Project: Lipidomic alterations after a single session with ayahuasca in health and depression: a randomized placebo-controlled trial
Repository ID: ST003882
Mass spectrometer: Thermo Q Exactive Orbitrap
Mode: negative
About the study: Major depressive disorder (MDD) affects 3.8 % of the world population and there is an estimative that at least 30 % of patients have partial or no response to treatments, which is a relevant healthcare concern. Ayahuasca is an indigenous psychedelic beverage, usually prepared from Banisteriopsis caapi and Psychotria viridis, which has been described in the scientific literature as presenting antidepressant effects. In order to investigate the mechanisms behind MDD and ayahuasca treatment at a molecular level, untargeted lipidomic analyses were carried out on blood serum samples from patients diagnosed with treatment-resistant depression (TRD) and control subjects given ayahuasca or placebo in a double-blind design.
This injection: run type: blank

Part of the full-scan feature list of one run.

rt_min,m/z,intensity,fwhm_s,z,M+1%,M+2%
0.06,290.169,6.1e4,5,-,-,-
0.08,145.087,8.4e4,7,-,-,-
0.08,275.077,8.1e4,6,-,-,-
0.09,549.095,9.5e4,8,-,-,-
0.09,211.938,6.2e4,4,-,-,-
0.10,194.928,1.0e5,8,-,-,-
0.10,591.142,8.1e4,14,-,-,-
0.12,577.127,1.7e5,9,-,-,-
0.12,255.088,6.3e4,6,-,-,-
0.13,330.842,1.3e5,3,-,-,-
0.13,465.431,1.3e5,5,-,-,-
0.13,486.136,1.2e5,9,-,-,-
0.13,271.228,7.5e4,7,-,-,-
0.13,213.928,6.2e4,6,-,-,-
0.14,223.134,6.2e4,6,-,-,-
0.15,499.149,3.3e5,12,-,-,-
0.15,340.930,2.9e5,5,-,-,-
0.15,174.937,1.8e5,9,-,-,-
0.15,350.899,1.4e5,9,-,-,-
0.15,504.857,1.1e5,8,-,-,-
0.17,191.020,2.1e5,6,-,-,-
0.17,125.900,1.9e5,8,-,-,-
0.17,234.914,1.8e5,6,-,-,-
0.17,418.908,1.7e5,9,-,-,-
0.17,262.953,1.3e5,7,-,-,-
0.17,208.948,9.9e4,5,-,-,-
0.17,412.840,9.1e4,13,-,-,-
0.17,225.113,7.9e4,31,-,-,-
0.18,216.909,1.9e5,6,-,-,-
0.18,442.265,9.0e4,10,-,-,-
0.18,233.103,7.4e4,12,-,-,-
0.18,330.902,6.3e4,9,-,-,-
0.18,298.966,6.2e4,6,-,-,-
0.19,261.062,8.7e4,4,-,-,-
0.19,154.919,7.9e4,7,-,-,-
0.19,410.836,6.5e4,7,-,-,-
0.20,842.591,8.2e4,9,-,-,-
0.20,127.076,7.4e4,14,-,-,-
0.20,218.963,7.3e4,6,-,-,-
0.20,225.796,7.1e4,12,-,-,-
0.21,127.897,1.1e5,28,-,-,-
0.21,334.864,9.5e4,17,-,-,-
0.21,147.947,9.0e4,14,-,-,-
0.21,235.046,7.9e4,7,-,-,-
0.23,208.925,1.9e5,18,-,-,-
0.23,214.833,1.2e5,20,-,-,-
0.23,212.835,1.1e5,20,-,-,-
0.23,213.113,9.2e4,17,-,-,-
0.23,172.966,9.0e4,5,-,-,-
0.23,116.935,7.3e4,8,-,-,-
0.24,136.936,1.4e5,36,-,-,-
0.24,311.296,1.1e5,15,-,-,-
0.24,165.041,8.8e4,31,-,-,-
0.24,301.166,7.1e4,12,-,-,-
0.25,171.832,1.9e5,15,-,-,-
0.26,125.900,2.4e5,14,-,-,-
0.26,286.899,1.2e5,14,-,-,-
0.26,175.954,7.5e4,4,-,-,-
0.26,275.114,7.5e4,12,-,-,-
0.26,208.856,6.1e4,4,-,-,-
0.27,214.914,1.3e5,10,-,-,-
0.27,223.798,1.3e5,24,-,-,-
0.27,253.144,7.7e4,82,-,-,-
0.27,410.818,7.6e4,8,-,-,-
0.27,142.012,7.0e4,7,-,-,-
0.29,172.950,1.2e5,22,-,-,-
0.29,272.895,7.9e4,15,-,-,-
0.29,136.892,7.8e4,5,-,-,-
0.29,251.148,7.7e4,10,-,-,-
0.30,116.929,2.7e5,12,-,-,-
0.30,425.856,1.8e5,19,-,-,-
0.30,521.843,1.7e5,18,-,-,-
0.30,221.801,1.0e5,25,-,-,-
0.30,215.165,9.4e4,12,-,-,-
0.30,149.061,9.2e4,7,-,-,-
0.30,145.087,8.6e4,68,-,-,-
0.30,172.106,8.2e4,27,-,-,-
0.30,632.771,7.7e4,20,-,-,-
0.30,275.077,7.1e4,9,-,-,-
0.30,388.879,7.0e4,14,-,-,-
0.31,347.878,4.0e5,20,-,-,-
0.31,272.883,2.0e5,20,-,-,-
0.31,502.834,1.9e5,12,1,42,61
0.31,339.290,8.4e4,59,-,-,-
0.31,564.994,7.0e4,9,-,-,-
0.31,249.150,7.0e4,3,-,-,-
0.32,414.821,7.9e4,8,-,-,-
0.32,431.991,7.4e4,5,-,-,-
0.32,213.077,6.2e4,4,-,-,-
0.34,232.937,1.1e5,7,-,-,-
0.34,413.824,9.2e4,24,-,-,-
0.34,240.059,8.0e4,26,-,-,-
0.34,133.992,7.1e4,7,-,-,-
0.34,433.832,6.7e4,17,-,-,-
0.35,522.841,2.4e5,17,1,34,-
0.35,349.875,1.7e5,18,-,-,-
0.35,232.913,1.1e5,12,-,-,-
0.35,350.850,9.4e4,33,-,-,-
0.35,415.871,8.7e4,17,-,-,-
0.35,600.818,8.5e4,15,-,-,-
